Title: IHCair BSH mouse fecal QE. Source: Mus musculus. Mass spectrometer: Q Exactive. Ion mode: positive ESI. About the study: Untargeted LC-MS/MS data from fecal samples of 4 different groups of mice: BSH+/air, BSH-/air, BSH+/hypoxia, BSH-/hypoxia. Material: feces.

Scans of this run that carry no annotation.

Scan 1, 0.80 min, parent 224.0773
101.0235,4.3%
129.0184,7.6%
129.1026,3.7%
139.0029,13.7%
143.0341,42.7%
157.0134,7.8%
161.0447,7.4%
171.0289,19.5%
178.0726,100.0%
179.0821,3.9%
189.0408,3.7%
206.0821,3.7%
207.0768,14.5%
224.0779,31.1%

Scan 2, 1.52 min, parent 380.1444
86.0966,2.7%
135.0533,2.3%
152.0318,3.7%
154.0477,11.0%
234.1118,2.2%
237.0849,16.4%
259.1082,3.4%
265.0794,20.9%
283.0905,62.5%
380.1439,100.0%

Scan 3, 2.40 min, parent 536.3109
116.0707,12.3%
183.1131,6.7%
211.1080,30.2%
213.1237,100.0%
296.1973,4.7%
324.1924,7.8%

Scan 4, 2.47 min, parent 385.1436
124.0758,13.5%
180.1021,100.0%
303.1707,29.4%

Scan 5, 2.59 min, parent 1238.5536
126.0221,13.3%
208.0639,12.5%
227.1431,5.9%
235.1483,4.3%
253.1589,7.3%
317.2271,12.6%
335.2374,72.9%
353.2478,11.7%
378.1751,5.9%
460.2520,59.4%
478.2628,100.0%
496.2730,19.1%
514.2839,44.9%
531.3104,48.8%
594.2390,5.7%
611.2677,9.8%

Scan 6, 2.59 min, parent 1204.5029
126.0221,19.4%
208.0641,16.6%
209.1328,3.9%
227.1437,8.5%
235.1486,6.7%
253.1590,9.9%
317.2269,17.2%
335.2374,83.8%
353.2477,12.4%
378.1740,6.6%
460.2522,68.4%
478.2631,100.0%
496.2735,18.1%
514.2839,41.2%
531.3099,29.0%
594.2382,3.8%

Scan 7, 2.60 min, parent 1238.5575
126.0221,11.5%
208.0641,13.8%
227.1436,5.5%
235.1482,4.1%
253.1587,7.2%
317.2267,11.9%
335.2375,68.4%
353.2483,10.0%
378.1738,6.0%
460.2522,57.5%
478.2631,100.0%
496.2733,19.1%
514.2841,40.4%
531.3105,44.1%
594.2414,4.7%
611.2681,9.8%

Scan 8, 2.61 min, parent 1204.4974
126.0221,15.0%
208.0644,15.1%
209.1330,3.4%
227.1431,10.0%
235.1482,6.8%
253.1589,9.8%
317.2271,16.8%
335.2375,88.6%
353.2484,13.7%
378.1743,5.6%
460.2520,61.7%
478.2632,100.0%
496.2732,19.0%
514.2844,39.2%
531.3104,29.7%
594.2427,3.6%

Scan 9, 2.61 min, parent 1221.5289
126.0221,15.5%
208.0641,15.2%
227.1434,7.4%
235.1483,4.2%
253.1589,9.5%
317.2268,14.3%
335.2375,80.9%
353.2489,9.4%
378.1741,5.3%
460.2521,63.0%
478.2631,100.0%
496.2732,19.9%
514.2842,44.0%
531.3107,38.0%
594.2415,4.0%
1027.5641,3.0%

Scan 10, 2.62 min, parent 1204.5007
126.0220,16.0%
208.0642,19.0%
227.1429,9.7%
235.1485,4.9%
253.1587,9.3%
317.2264,15.9%
335.2375,73.1%
353.2472,11.3%
378.1736,6.0%
460.2523,65.4%
460.3179,3.5%
478.2632,100.0%
496.2733,16.5%
514.2841,35.5%
531.3100,26.4%

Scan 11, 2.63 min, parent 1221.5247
86.0969,4.6%
91.8917,7.0%
97.9540,3.9%
126.0221,11.0%
181.1527,4.3%
208.0647,11.9%
227.1429,6.5%
247.2379,4.6%
253.1590,8.1%
317.2267,15.8%
335.2372,74.9%
353.2478,13.4%
378.1753,8.3%
460.2531,64.9%
478.2629,100.0%
496.2739,18.9%
514.2845,43.0%
531.3099,47.7%
594.2422,7.1%
611.2624,7.0%

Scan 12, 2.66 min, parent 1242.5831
126.0220,9.9%
208.0642,4.6%
209.1329,6.1%
227.1434,6.0%
319.2425,15.5%
337.2531,35.5%
462.2679,100.0%
480.2782,24.6%
498.2896,15.7%
516.2992,6.1%
533.3268,7.3%
613.2809,3.4%
